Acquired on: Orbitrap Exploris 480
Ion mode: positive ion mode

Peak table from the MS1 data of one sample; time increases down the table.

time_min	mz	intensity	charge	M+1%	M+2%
2.46	1024.872	1.5e4	-	-	-
2.46	1004.754	1.5e4	-	-	-
2.46	1030.492	1.3e4	-	-	-
2.46	1009.589	1.2e4	-	-	-
2.46	1032.480	1.1e4	-	-	-
2.46	1040.898	1.0e4	-	-	-
2.46	1009.974	9.8e3	-	-	-
2.46	1003.059	8.9e3	-	-	-
2.46	1005.377	8.8e3	-	-	-
2.46	1031.226	7.9e3	-	-	-
2.46	1014.827	6.8e3	-	-	-
2.46	1002.115	6.3e3	-	-	-
2.46	1000.042	5.9e3	-	-	-
2.47	1036.395	7.3e4	-	-	-
2.47	1029.670	4.0e4	1	85	-
2.47	1000.269	2.8e4	-	-	-
2.47	1022.424	2.7e4	-	-	-
2.47	1043.300	2.6e4	-	-	-
2.47	1021.299	2.1e4	-	-	-
2.47	1028.300	2.0e4	-	-	-
2.47	1003.857	1.9e4	-	-	-
2.47	1016.890	1.2e4	-	-	-
2.47	1021.847	1.1e4	-	-	-
2.47	1047.349	9.6e3	-	-	-
2.47	1018.565	9.1e3	-	-	-
2.47	1049.232	6.2e3	-	-	-
2.48	1000.430	1.0e5	1	56	54
2.48	1018.408	6.0e4	-	-	-
2.48	1043.682	6.0e4	-	-	-
2.48	1011.462	4.9e4	-	-	-
2.48	1018.972	4.5e4	-	-	-
2.48	1004.232	3.7e4	-	-	-
2.48	1047.491	3.5e4	1	45	-
2.48	1024.336	3.1e4	-	-	-
2.48	1030.970	3.0e4	1	72	-
2.48	1001.318	2.8e4	-	-	-
2.48	1017.345	2.5e4	-	-	-
2.48	1039.092	2.4e4	-	-	-
2.48	1043.869	2.4e4	-	-	-
2.48	1007.375	2.3e4	-	-	-
2.48	1005.313	2.2e4	-	-	-
2.48	1034.744	1.9e4	-	-	-
2.48	1007.837	1.8e4	-	-	-
2.48	1022.223	1.5e4	1	97	-
2.48	1014.881	1.5e4	-	-	-
2.48	1012.056	1.2e4	-	-	-
2.48	1002.519	1.0e4	-	-	-
2.48	1021.221	1.0e4	-	-	-
2.48	1003.006	7.4e3	-	-	-
2.49	1013.672	7.9e4	-	-	-
2.49	1000.787	7.0e4	-	-	-
2.49	1047.640	5.6e4	-	-	-
2.49	1004.958	5.3e4	1	79	-
2.49	1030.361	5.2e4	1	42	-
2.49	1007.587	5.1e4	-	-	-
2.49	1038.764	4.7e4	-	-	-
2.49	1016.958	4.5e4	-	-	-
2.49	1008.378	4.5e4	-	-	-
2.49	1042.086	4.5e4	-	-	-
2.49	1015.398	4.3e4	-	-	-
2.49	1045.652	4.2e4	-	-	-
2.49	1002.235	3.8e4	-	-	-
2.49	1000.928	2.9e4	-	-	-
2.49	1018.719	2.5e4	2	134	-
2.49	1025.728	2.4e4	-	-	-
2.49	1028.955	2.0e4	-	-	-
2.49	1029.732	1.9e4	2	76	-
2.49	1019.733	1.8e4	-	-	-
2.49	1042.688	1.8e4	-	-	-
2.49	1006.195	1.7e4	1	61	-
2.49	1019.287	1.7e4	-	-	-
2.49	1030.890	1.7e4	-	-	-
2.49	1014.322	1.6e4	-	-	-
2.49	1024.713	1.6e4	-	-	-
2.49	1008.247	1.1e4	-	-	-
2.49	1037.085	9.4e3	-	-	-
2.49	1016.823	6.5e3	-	-	-
2.49	1046.082	6.5e3	-	-	-
2.49	1016.020	6.1e3	2	199	-
2.49	1020.047	5.7e3	-	-	-
2.51	1008.905	7.9e4	-	-	-
2.51	1028.714	7.6e4	-	-	-
2.51	1036.760	6.3e4	-	-	-
2.51	1040.086	6.1e4	-	-	-
2.51	1009.748	5.5e4	1	69	-
2.51	1028.363	4.0e4	-	-	-
2.51	1010.477	4.0e4	-	-	-
2.51	1026.112	3.9e4	-	-	-
2.51	1011.543	3.7e4	1	72	-
2.51	1023.518	3.5e4	-	-	-
2.51	1003.943	3.2e4	-	-	-
2.51	1001.639	2.9e4	-	-	-
2.51	1000.703	2.7e4	-	-	-
2.51	1046.339	2.4e4	-	-	-
2.51	1048.347	2.4e4	-	-	-
2.51	1020.906	2.3e4	-	-	-
2.51	1035.620	2.3e4	-	-	-
2.51	1017.645	2.0e4	1	53	-
2.51	1023.118	2.0e4	-	-	-
2.51	1021.498	2.0e4	-	-	-
2.51	1013.936	1.9e4	-	-	-
2.51	1026.663	1.7e4	-	-	-
2.51	1046.228	1.7e4	-	-	-
2.51	1035.000	1.6e4	1	77	80
2.51	1026.450	1.5e4	2	146	-
2.51	1017.888	1.5e4	-	-	-
2.51	1039.479	1.5e4	-	-	-
2.51	1040.205	1.3e4	-	-	-
2.51	1019.342	1.3e4	-	-	-
2.51	1014.744	1.2e4	-	-	-
2.51	1019.826	1.1e4	-	-	-
2.51	1041.901	1.0e4	-	-	-
2.51	1030.131	7.9e3	-	-	-
2.51	1024.996	4.7e3	-	-	-
2.52	1041.420	1.0e5	-	-	-
2.52	1038.398	6.4e4	1	44	-
2.52	1046.488	6.3e4	-	-	-
2.52	1025.333	4.9e4	1	86	-
2.52	1036.293	4.7e4	1	48	30
2.52	1035.762	4.0e4	-	-	-
2.52	1022.915	3.9e4	-	-	-
2.52	1012.202	2.3e4	3	114	-
2.52	1047.002	2.2e4	-	-	-
2.52	1023.863	2.1e4	-	-	-
2.52	1011.320	1.9e4	-	-	-
2.52	1023.392	1.9e4	-	-	-
2.52	1033.452	1.8e4	-	-	-
2.52	1028.084	1.3e4	-	-	-
2.52	1008.307	1.2e4	-	-	-
2.52	1003.563	1.1e4	-	-	-
2.52	1013.059	6.7e3	-	-	-
2.55	1070.339	9.9e4	-	-	-
2.55	1094.351	6.2e4	1	81	-
2.55	1050.362	5.7e4	-	-	-
2.55	1084.726	3.6e4	-	-	-
2.55	1080.588	3.2e4	-	-	-
2.55	1051.250	2.7e4	-	-	-
2.55	1060.686	2.4e4	-	-	-
2.55	1076.963	2.4e4	-	-	-
2.55	1057.979	2.3e4	-	-	-
2.55	1089.322	2.1e4	-	-	-
2.55	1080.291	2.0e4	-	-	-
2.55	1078.899	2.0e4	-	-	-
2.55	1057.509	1.9e4	-	-	-
2.55	1069.999	1.7e4	-	-	-
2.55	1075.890	1.6e4	-	-	-
2.55	1081.999	1.5e4	-	-	-
2.55	1057.109	1.4e4	-	-	-
2.55	1084.946	1.4e4	1	59	-
2.55	1083.395	9.5e3	-	-	-
2.57	1057.734	5.3e4	-	-	-
2.57	1060.291	4.8e4	-	-	-
2.57	1050.474	3.9e4	-	-	-
2.57	1051.610	3.3e4	1	58	-
2.57	1077.720	2.5e4	-	-	-
2.57	1080.374	2.5e4	1	73	-
2.57	1090.691	2.3e4	-	-	-
2.57	1072.406	2.1e4	-	-	-
2.57	1056.054	1.9e4	-	-	-
2.57	1062.308	1.6e4	-	-	-
2.57	1068.920	1.4e4	-	-	-
2.57	1050.009	1.2e4	-	-	-
2.57	1084.131	1.0e4	-	-	-
2.57	1096.885	9.1e3	-	-	-
2.58	1092.351	5.1e4	1	56	-
2.58	1059.391	4.8e4	-	-	-
2.58	1071.735	4.3e4	-	-	-
2.58	1073.475	3.7e4	-	-	-
2.58	1091.550	3.5e4	-	-	-
2.58	1052.753	3.4e4	-	-	-
2.58	1084.775	3.3e4	-	-	-
2.58	1054.758	3.1e4	-	-	-
2.58	1068.753	2.8e4	-	-	-
2.58	1092.444	2.7e4	-	-	-
2.58	1080.066	2.3e4	-	-	-
2.58	1091.916	1.9e4	-	-	-
2.58	1057.906	1.2e4	-	-	-
2.59	1084.297	3.6e4	-	-	-
2.59	1065.769	2.9e4	-	-	-
2.59	1093.719	2.8e4	1	66	59
2.59	1059.000	2.7e4	-	-	-
2.59	1078.571	2.5e4	-	-	-
2.59	1088.704	2.1e4	-	-	-
2.59	1078.765	2.0e4	-	-	-
2.59	1089.528	1.8e4	-	-	-
2.59	1062.622	1.6e4	-	-	-
2.59	1086.081	1.5e4	-	-	-
2.59	1054.058	1.4e4	-	-	-
2.59	1080.170	1.4e4	-	-	-
2.59	1068.235	1.3e4	-	-	-
2.59	1071.924	1.3e4	-	-	-
2.59	1065.320	1.3e4	-	-	-
2.59	1097.431	1.3e4	-	-	-
2.59	1058.174	1.3e4	3	151	-
2.59	1072.266	1.2e4	-	-	-
2.59	1092.851	1.1e4	1	67	-
2.59	1087.098	1.0e4	-	-	-
2.59	1071.236	8.9e3	-	-	-
2.59	1090.177	7.9e3	-	-	-
2.60	1084.543	1.0e5	-	-	-
